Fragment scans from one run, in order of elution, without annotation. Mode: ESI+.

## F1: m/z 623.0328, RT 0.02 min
287.9462 51
289.9443 84
329.9611 59
331.9521 129
351.9599 87
353.9517 56
393.9681 212
413.9734 158
415.9718 139
455.9858 233
457.9893 65
475.9955 258
477.9896 442
540.0069 959
541.0074 137
558.0172 291
559.0186 50
623.0332 999

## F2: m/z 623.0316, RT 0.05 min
289.9452 65
331.9543 108
333.9500 48
351.9592 83
352.9450 50
393.9685 231
395.9693 52
413.9793 181
415.9693 131
455.9872 162
457.9831 59
475.9939 212
477.9869 385
478.9852 62
540.0057 924
541.0065 130
558.0207 353
623.0330 999

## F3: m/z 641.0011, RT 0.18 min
237.0051 404
245.0434 380
282.9980 366
601.9971 999

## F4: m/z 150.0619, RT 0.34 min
96.0353 107
102.0494 111
104.9937 97
107.0349 138
110.0405 999
120.0542 120
123.0453 105
128.0467 218
133.0385 174
134.0528 294
135.0341 580
136.0216 107
137.0639 122

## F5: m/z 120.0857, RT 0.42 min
102.0540 79
103.0604 999
104.0631 175
118.0685 73
120.0866 224

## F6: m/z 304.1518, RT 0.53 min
107.0580 43
110.0369 43
110.0730 52
114.0731 51
116.0791 59
120.0853 415
121.0889 63
127.0555 106
132.1032 37
137.0497 999
138.0520 119
143.1243 53
146.0643 40
155.1241 53
166.0895 179
183.1163 91
199.0854 47
201.1290 60

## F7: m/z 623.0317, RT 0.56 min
289.9433 61
291.9401 56
329.9572 46
331.9533 130
351.9617 78
353.9408 48
393.9684 200
395.9661 57
413.9804 110
415.9693 126
455.9860 233
475.9922 165
477.9881 445
478.9778 46
540.0057 999
541.0130 110
558.0164 338
623.0333 913

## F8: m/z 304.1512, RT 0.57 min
110.0756 141
113.0739 87
114.0704 92
116.0730 93
120.0838 431
127.0566 183
129.1096 137
130.0913 140
132.1058 135
137.0500 999
138.0529 103
159.0905 86
166.0632 89
166.0899 83
175.1166 98
183.1159 140
201.1258 149
245.1271 201

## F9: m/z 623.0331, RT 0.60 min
269.9363 51
289.9470 86
290.9290 55
329.9598 53
331.9508 100
351.9570 68
373.9674 50
393.9729 217
413.9775 165
415.9677 145
455.9841 182
475.9909 213
477.9868 464
478.9911 53
540.0055 999
541.0090 105
558.0179 321
623.0317 925

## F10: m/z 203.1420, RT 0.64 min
115.0578 124
117.0755 75
118.0704 881
127.0589 35
130.0707 228
132.0853 313
142.0725 166
143.0780 320
144.0862 334
146.0641 999
159.0942 173
160.0827 70
170.0663 213
188.0707 155

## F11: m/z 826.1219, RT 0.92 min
146.0638 44
188.0728 543
189.0768 64
205.0983 109
622.0287 999
623.0327 130

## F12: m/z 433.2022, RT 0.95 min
144.0850 40
146.0633 224
159.0926 48
188.0732 999
189.0765 142
205.0996 94
215.1402 49
229.1587 58

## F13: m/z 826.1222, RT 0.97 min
146.0645 37
188.0731 581
189.0748 77
205.0980 130
540.0170 33
622.0303 999
623.0328 135

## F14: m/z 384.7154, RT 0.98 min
102.0604 141
129.1066 160
130.0902 173
147.1163 333
155.0851 500
173.0928 310
183.1102 105
183.1485 372
188.0747 212
211.1110 115
211.1417 382
226.1552 157
244.1648 999
245.1723 211
325.1853 383
326.1954 173
341.1825 167
358.2032 276

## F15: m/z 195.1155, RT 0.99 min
98.0662 708
120.0492 52
123.0998 45
124.0135 45
125.0773 58
137.1142 45
151.0658 119
154.0472 95
155.0471 86
155.0838 61
195.1131 999

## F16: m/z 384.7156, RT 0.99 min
102.0620 149
129.1066 80
143.1254 80
147.1176 109
155.0853 493
173.0981 330
183.0834 121
183.1189 99
183.1518 417
211.1477 331
226.1598 189
244.1688 999
245.1685 150
280.1305 89
280.1657 84
325.1891 282
340.1940 103
358.2026 186

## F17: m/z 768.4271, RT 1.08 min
183.1562 105
201.0782 136
211.1463 209
244.1683 712
245.1666 111
253.0833 121
261.1482 181
280.1325 105
298.1423 149
325.1864 640
326.1824 201
341.1809 290
358.2177 311
525.2682 153
551.2944 113
568.3439 390
622.0276 147
768.4296 999

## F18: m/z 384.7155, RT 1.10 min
102.0572 60
127.0950 57
147.1181 124
155.0849 410
173.0951 363
183.1503 376
184.1525 55
195.0827 62
201.0875 54
211.1456 368
226.1566 169
228.1324 71
244.1669 999
245.1702 112
313.1859 99
325.1866 294
341.1837 103
358.2077 247

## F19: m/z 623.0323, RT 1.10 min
289.9449 68
331.9520 116
333.9449 50
351.9582 69
353.9565 58
393.9706 254
413.9774 190
415.9694 159
416.9629 47
455.9888 207
457.9862 77
475.9925 210
477.9890 416
478.9765 46
540.0059 999
541.0103 108
558.0178 309
623.0344 957

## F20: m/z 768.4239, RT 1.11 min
183.1500 195
201.0820 120
211.1421 177
244.1673 498
261.1433 169
280.1321 110
298.1399 190
325.1819 705
326.1874 118
341.1750 192
358.2078 577
411.2196 126
551.3248 124
568.3502 330
569.3525 107
622.0414 112
750.4307 120
768.4247 999

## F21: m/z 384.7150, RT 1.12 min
102.0602 140
129.1076 111
130.0931 58
147.1163 154
155.0860 311
173.0965 388
183.0794 70
183.1518 475
184.1526 65
211.1474 311
212.1057 57
226.1540 127
244.1656 999
245.1724 87
313.1868 81
325.1886 341
341.1758 106
358.2078 247

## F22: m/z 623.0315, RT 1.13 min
289.9408 73
290.9303 49
331.9526 102
351.9583 81
373.9693 40
393.9711 212
395.9608 44
413.9764 142
415.9734 110
455.9864 181
457.9805 54
475.9981 194
477.9911 344
540.0056 862
541.0085 113
558.0199 311
559.0187 42
623.0314 999

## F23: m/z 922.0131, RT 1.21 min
133.0705 28
136.0621 38
175.0718 29
261.1451 38
262.1563 30
295.1255 34
298.1829 38
384.1575 39
420.2106 27
455.1702 36
521.0031 30
532.1915 32
534.2775 27
564.2857 28
632.2798 29
922.0143 999

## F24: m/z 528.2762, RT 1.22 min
101.0765 137
110.0755 156
116.0772 185
129.0611 113
154.0670 104
156.1128 100
158.0993 300
175.1229 521
197.1272 353
225.1248 96
226.1196 102
241.0852 161
252.1061 95
269.1236 251
271.1789 164
288.1945 154
511.2496 95
528.2761 999

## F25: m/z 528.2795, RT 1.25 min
101.0762 114
112.0923 115
116.0756 129
120.0838 112
154.0659 115
155.0849 158
156.1142 158
158.0976 259
175.0961 109
175.1195 756
197.1217 162
252.0950 125
268.1339 147
269.1260 195
271.1767 300
308.1562 157
353.1782 125
528.2753 999

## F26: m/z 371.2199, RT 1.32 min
110.0635 95
110.0784 176
129.1068 999
130.0519 240
130.0915 115
130.1102 86
136.0817 190
147.0807 150
157.1032 149
175.1225 100
195.1178 201
197.1330 171
222.1124 156
229.1491 97
240.1382 248
241.1372 110
258.1402 155
269.1324 101

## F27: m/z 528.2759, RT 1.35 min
101.0747 105
115.0914 93
116.0759 115
129.0642 117
156.1167 130
158.0953 167
175.1202 770
195.0763 93
197.1300 216
201.1265 106
227.1093 126
241.0850 98
269.1295 199
271.1771 210
272.1781 108
288.2010 201
289.2134 131
528.2782 999

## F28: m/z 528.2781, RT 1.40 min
115.0956 97
116.0742 148
120.0844 65
156.1183 100
158.0963 229
159.0993 59
167.0832 71
175.1243 400
195.0823 103
213.0962 64
215.1398 79
230.1128 60
241.0798 67
268.1227 63
269.1249 72
271.1824 158
288.2029 250
528.2808 999

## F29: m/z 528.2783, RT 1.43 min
156.1179 116
158.0968 301
167.0815 49
175.1203 590
176.1198 61
187.1047 46
195.0768 53
197.1317 48
213.0882 110
229.1604 72
230.1099 54
241.0761 47
242.0886 52
243.1441 47
271.1682 174
288.2055 260
308.1624 54
528.2790 999

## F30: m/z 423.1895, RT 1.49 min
102.0647 89
110.0765 71
112.0547 87
112.0902 60
120.0848 999
121.0905 110
129.0662 62
136.0764 111
141.0671 174
159.0694 69
173.0462 71
175.0901 66
187.0636 80
217.0977 82
235.1058 306
236.1171 88
237.1245 177
247.1150 79

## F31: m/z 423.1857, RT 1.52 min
102.0644 58
112.0553 104
120.0846 999
121.0861 52
126.0635 64
129.1106 55
131.0544 54
136.0689 99
137.0849 70
141.0681 256
159.0804 150
166.0891 103
175.0895 107
187.0830 81
190.0808 58
232.1366 63
235.1132 305
237.1288 112

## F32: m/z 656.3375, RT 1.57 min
120.0899 54
158.0958 123
175.1263 216
176.1176 68
188.0722 70
197.1232 62
215.1406 124
240.0936 168
241.0774 71
243.1458 68
269.1254 159
287.1157 66
287.1401 86
325.1834 108
353.1761 89
357.2071 62
382.2092 54
656.3344 999

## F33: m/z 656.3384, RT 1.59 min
158.0918 95
175.1218 377
215.1379 85
226.1128 53
227.0690 40
240.0991 200
243.1396 64
244.1637 60
269.1193 106
287.1338 102
288.2068 71
325.1764 42
325.2066 44
353.1746 107
400.2234 55
416.1730 46
621.9830 38
656.3356 999

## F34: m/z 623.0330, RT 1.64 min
287.9488 57
289.9435 70
329.9525 45
331.9537 90
351.9615 74
352.9467 50
393.9705 237
413.9772 136
415.9702 139
455.9882 174
457.9839 69
475.9902 207
477.9888 362
540.0069 999
541.0099 113
558.0172 281
559.0203 46
623.0309 819

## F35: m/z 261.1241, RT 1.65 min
98.0674 166
107.0552 999
113.0760 138
116.0739 195
119.0536 151
120.0830 238
130.0701 281
132.0862 141
136.0798 977
144.0842 168
146.0633 290
154.0773 434
155.0844 243
158.0650 516
160.0787 144
175.1162 225
188.0726 314
261.1280 259

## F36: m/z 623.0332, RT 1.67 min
269.9377 60
287.9496 58
289.9427 86
331.9534 143
351.9598 100
353.9566 70
393.9717 265
413.9772 195
415.9729 155
455.9892 214
457.9869 61
475.9952 283
477.9900 446
478.9901 69
540.0070 999
541.0111 114
558.0164 358
623.0333 990

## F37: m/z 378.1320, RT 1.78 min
104.0581 999
105.0606 112
110.0793 601
124.0448 377
145.0652 329
146.0672 643
166.0660 105
167.0840 111
170.0513 507
174.0603 156
176.0860 264
181.1151 110
187.0738 101
188.0709 145
201.1283 127
205.0856 245
221.1074 662
249.1006 460

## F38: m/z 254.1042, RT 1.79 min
111.0646 40
118.0676 45
120.0811 93
123.0212 71
123.0510 120
136.0549 65
136.0808 999
147.0492 97
193.0046 46
197.1304 132
218.0914 40
229.0511 39

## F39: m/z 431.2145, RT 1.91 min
114.0716 90
130.0874 100
147.1119 89
155.0782 127
157.0629 97
183.1560 141
201.1233 194
203.1013 123
211.1173 87
213.0834 98
215.1365 248
225.1333 144
229.1230 248
229.1569 999
230.1552 102
231.1096 143
243.1291 90
276.1562 93

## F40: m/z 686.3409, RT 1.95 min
129.1098 210
130.0900 164
201.1216 164
205.0869 132
213.0969 128
229.1233 120
240.1212 116
243.1382 142
258.1472 602
276.1526 291
298.0980 178
383.1906 238
389.2358 235
411.1766 203
622.0349 926
622.9724 151
623.0364 201
686.3336 999

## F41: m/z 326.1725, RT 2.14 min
102.0625 92
111.0804 101
116.0811 104
120.0876 233
129.1044 114
130.1028 138
152.1111 88
154.1615 121
159.0896 107
181.1021 999
182.1043 95
183.1487 353
186.0980 104
209.0949 359
210.0982 99
215.1376 155
233.0381 140
237.1025 98

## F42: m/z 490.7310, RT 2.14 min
136.0815 327
147.1178 188
187.1105 205
201.1240 161
215.1083 232
215.1462 293
217.0837 153
229.1207 244
229.1571 216
230.1113 151
230.1506 195
244.1210 151
244.1649 999
245.0823 231
245.1819 155
328.1118 157
346.1169 154
355.1954 258

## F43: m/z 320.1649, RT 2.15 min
104.0590 115
110.0699 82
114.0965 117
119.0547 86
120.0872 145
129.1072 131
132.1108 78
143.1231 999
144.1023 72
144.1270 87
150.0565 70
159.1153 562
160.1231 76
173.1246 89
187.1038 75
201.1286 89
211.0941 78
317.1007 88

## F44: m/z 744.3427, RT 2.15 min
129.1067 97
147.1129 137
197.1325 127
225.1199 148
227.0689 124
240.1370 100
244.1656 113
245.0776 245
258.1447 362
276.1566 632
277.1630 153
326.1477 72
354.1677 130
355.1764 70
391.1904 176
469.1789 134
520.2250 79
744.3417 999

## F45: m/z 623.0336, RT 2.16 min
269.9382 56
289.9423 85
331.9524 143
351.9583 72
353.9571 60
393.9706 266
395.9650 52
413.9766 132
415.9700 150
455.9879 212
457.9841 79
475.9951 222
477.9894 386
478.9806 51
540.0075 999
541.0096 124
558.0160 319
623.0336 913

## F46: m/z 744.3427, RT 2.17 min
102.0608 121
129.1043 137
147.1185 246
148.0676 62
175.1181 50
197.1323 169
225.1254 131
227.0681 49
240.1364 64
245.0800 175
258.1475 286
259.1492 61
276.1568 606
277.1591 70
354.1736 82
391.1813 69
469.1892 149
744.3462 999

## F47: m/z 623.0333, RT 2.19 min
203.1043 61
289.9446 87
290.9299 54
331.9541 137
333.9514 58
351.9604 115
353.9547 62
393.9687 259
413.9759 164
415.9706 141
455.9886 214
457.9817 61
475.9952 213
477.9907 447
540.0052 999
541.0070 137
558.0173 359
623.0316 865

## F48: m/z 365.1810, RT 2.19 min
124.0904 498
136.0511 85
136.0811 999
183.1495 208
188.0744 98
197.1312 95
209.1011 79
211.1475 131
227.1138 809
228.1075 97
235.1205 109
263.1132 73
281.1284 207
289.1021 75
321.1180 81
338.1457 108
356.1539 268
363.1880 71

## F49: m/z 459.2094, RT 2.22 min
102.0599 120
110.0782 100
129.0754 107
141.0677 95
159.0832 97
181.0992 161
183.1557 136
185.0576 365
188.0764 101
197.1298 149
203.0616 193
203.1146 105
213.0869 254
229.1564 999
230.1557 136
231.0662 142
243.1399 103
244.1610 235

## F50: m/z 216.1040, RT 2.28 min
169.0913 999
170.0993 212
171.1045 46
198.0920 350
199.0916 89

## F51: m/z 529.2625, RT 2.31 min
102.0621 124
129.1088 163
155.1205 182
173.0629 150
183.1106 312
185.0916 376
187.1105 184
190.0829 112
200.1419 502
205.0819 147
213.0900 600
229.1263 120
229.1541 301
243.1341 93
273.1199 117
301.1111 188
302.1334 999
303.1295 132

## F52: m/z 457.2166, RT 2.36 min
110.0791 114
129.1084 113
147.1190 190
185.0588 596
186.0643 120
197.1290 118
203.0691 505
212.1041 132
213.0874 451
215.1413 192
226.1551 128
229.1527 185
230.0829 113
231.0609 258
244.1670 999
245.1712 198
326.1650 131
357.2446 152

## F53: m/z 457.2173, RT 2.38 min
129.1078 114
147.1161 205
181.1015 99
185.0584 515
185.0977 186
197.1302 111
203.0686 423
212.1032 166
213.0897 497
215.1398 122
226.1569 155
229.1538 234
230.0791 165
231.0625 295
244.1667 999
245.1698 97
327.1321 102
357.2467 107

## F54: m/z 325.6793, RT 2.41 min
103.0615 63
116.0760 70
120.0862 999
121.0894 89
129.1066 108
130.0907 111
143.1196 117
147.1160 170
159.0812 104
175.1230 115
183.1508 84
187.0749 193
201.1252 152
229.1131 79
229.1579 348
244.0935 134
244.1655 60
317.2159 63

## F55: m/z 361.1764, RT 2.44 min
141.1045 25
143.1230 31
151.0914 89
152.0939 25
183.1174 32
197.1272 22
201.1264 39
212.1388 25
213.1249 174
229.1231 28
230.1405 21
243.1351 25
255.1453 23
270.1206 39
286.1851 31
299.1402 34
357.2272 20
361.1750 999

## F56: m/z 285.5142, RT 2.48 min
110.0771 488
115.0928 170
120.0858 999
121.0896 150
129.1089 593
136.0739 142
156.0805 150
158.0981 209
175.1219 400
195.1178 140
197.1319 227
217.1396 197
226.1537 259
228.1255 165
230.1458 141
235.1200 165
255.1410 353
272.1724 708

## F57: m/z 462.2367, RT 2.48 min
104.0552 348
120.0878 511
129.1042 763
159.0908 300
167.0824 312
175.1187 316
188.0731 999
197.1283 664
201.1275 299
203.1086 328
203.1250 429
213.0931 267
214.1579 280
217.1152 301
230.0741 320
231.0966 533
243.1375 411
247.1144 271

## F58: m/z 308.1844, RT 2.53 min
110.0763 123
115.0904 119
120.0855 457
140.0843 250
147.1184 103
158.0967 309
169.1385 428
170.1409 115
171.0802 126
175.1212 920
197.1285 92
212.1379 135
217.1328 100
219.1538 103
255.1098 171
255.1467 999
256.1539 123
272.1726 469

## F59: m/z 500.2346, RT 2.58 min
110.0756 268
129.0719 514
129.1075 295
130.0905 180
132.1058 326
158.0948 193
167.0849 414
175.1201 309
195.0807 513
197.1315 999
212.1056 395
213.0934 245
230.1146 498
240.1005 703
241.0865 378
243.1380 618
244.1344 191
498.2969 210

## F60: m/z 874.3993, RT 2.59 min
217.1114 149
240.1346 184
243.1372 241
246.1711 223
261.1483 152
318.1148 155
360.1358 202
372.1234 179
430.2283 488
431.2263 242
501.1620 186
558.1983 330
559.1815 152
870.4128 352
871.3235 171
871.4316 551
872.4444 250
874.3997 999

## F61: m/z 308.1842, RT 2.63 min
115.0914 84
116.0756 87
120.0855 468
140.0865 207
158.0968 239
169.1376 429
175.1224 817
176.1231 71
185.1044 85
197.1317 108
212.1423 137
217.1359 94
219.1509 195
230.1505 114
255.1458 999
256.1484 149
272.1722 555
273.1772 82

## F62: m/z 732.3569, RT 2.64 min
129.1064 174
136.0801 165
147.1166 166
171.0797 75
185.0963 86
203.1022 80
213.0903 100
215.1406 98
226.1570 154
227.1073 114
229.1168 125
242.1188 75
243.1440 160
244.1658 999
245.1337 94
245.1707 132
279.0957 78
732.3538 246

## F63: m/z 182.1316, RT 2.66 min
112.0933 49
112.1176 57
124.0557 642
126.0697 82
138.0703 66
139.0411 39
139.0781 999
140.0825 183
152.0809 41
153.0960 35
182.1328 251

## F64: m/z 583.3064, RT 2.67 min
127.0920 94
129.1070 98
147.1177 52
155.0848 303
173.0960 144
183.1510 79
187.1105 53
201.1229 71
215.1446 105
229.1563 999
230.1579 125
244.1692 72
252.1349 66
270.1437 57
286.1762 299
383.1746 53
383.2266 550
384.2323 122

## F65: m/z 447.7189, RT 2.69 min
110.0766 568
129.1076 85
178.1363 224
185.0952 301
205.0845 126
206.1296 115
213.0906 634
223.1572 999
224.1574 134
250.1631 89
251.1510 719
252.1518 123
284.1236 86
302.1341 628
303.1391 102
343.1588 92
348.1655 156
366.1768 147

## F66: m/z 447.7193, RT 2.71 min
110.0769 543
178.1366 282
185.0950 297
205.0804 127
206.1318 132
213.0890 525
215.1406 152
223.1566 999
224.1608 123
243.1342 101
251.1516 535
252.1523 91
284.1221 100
302.1339 529
303.1391 85
343.1599 89
348.1650 212
366.1745 189

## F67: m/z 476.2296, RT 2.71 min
110.0753 100
167.0956 265
178.0650 237
185.0940 207
195.0901 999
196.0922 137
201.1253 119
205.0801 85
213.0897 545
215.1407 97
263.1474 134
284.1254 73
302.1351 563
303.1402 112
308.1707 294
309.1740 67
343.1598 103
423.1989 156

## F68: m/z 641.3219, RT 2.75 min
143.1216 519
171.1121 515
173.0936 267
187.1070 275
201.0907 232
201.1263 265
215.1400 502
217.1156 258
226.1207 221
227.1089 222
229.1565 683
244.1234 256
416.1763 340
570.3040 999
571.2784 231
638.3611 287
639.2743 221
639.3389 320

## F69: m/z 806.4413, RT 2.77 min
110.0770 86
129.1082 68
182.1313 135
215.1402 68
228.1350 414
229.1540 183
248.1638 154
262.1178 73
268.1288 91
286.1435 88
335.1927 130
362.1849 82
375.1967 144
414.2361 155
432.2442 999
433.2470 186
579.3189 236
806.4387 849

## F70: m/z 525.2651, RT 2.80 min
110.0779 72
120.0852 81
129.1061 113
136.0805 98
155.0856 91
181.0992 90
183.1521 183
187.1136 112
201.1265 113
209.0938 69
211.1107 84
217.1205 73
229.1565 999
230.1575 112
234.0874 79
297.1180 133
309.1419 295
324.1867 86

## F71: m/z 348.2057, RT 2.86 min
110.0769 420
120.0843 387
124.0890 386
132.1066 216
136.0806 293
166.0888 194
187.1436 698
209.1071 335
211.1473 235
215.1447 181
226.1250 181
235.1227 320
239.1132 165
253.1293 190
281.1243 999
282.1261 165
294.1985 162
338.1420 306

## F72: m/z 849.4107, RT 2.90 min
110.0769 186
213.0887 102
290.1711 71
314.1351 95
320.1729 142
348.1658 558
349.1694 117
371.1547 58
484.2397 75
502.2503 539
503.2527 123
560.2463 163
639.3088 78
643.2818 51
661.2925 79
718.3113 52
831.4023 55
849.4115 999

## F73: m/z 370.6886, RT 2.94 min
110.0746 192
120.0879 115
129.1065 86
136.0800 61
156.0847 73
164.1225 203
175.1225 78
197.1288 166
209.1412 999
210.1464 99
215.1416 205
237.1342 530
238.1369 82
242.1207 77
242.1510 132
243.1343 322
253.1291 63
263.1425 137

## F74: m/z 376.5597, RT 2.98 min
120.0852 999
121.0872 108
132.1061 104
157.1004 340
167.0872 100
172.1060 94
173.1327 330
175.1223 190
185.0951 298
197.1299 310
201.1260 168
215.1410 376
219.1498 380
243.1340 506
244.1298 97
255.1473 231
272.1744 149
296.1716 92

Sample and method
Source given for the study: animalia
Instrument: maXis
Preparation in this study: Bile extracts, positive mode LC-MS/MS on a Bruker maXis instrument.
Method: positive mode LC-MS/MS, maXis
Material: bile
Study: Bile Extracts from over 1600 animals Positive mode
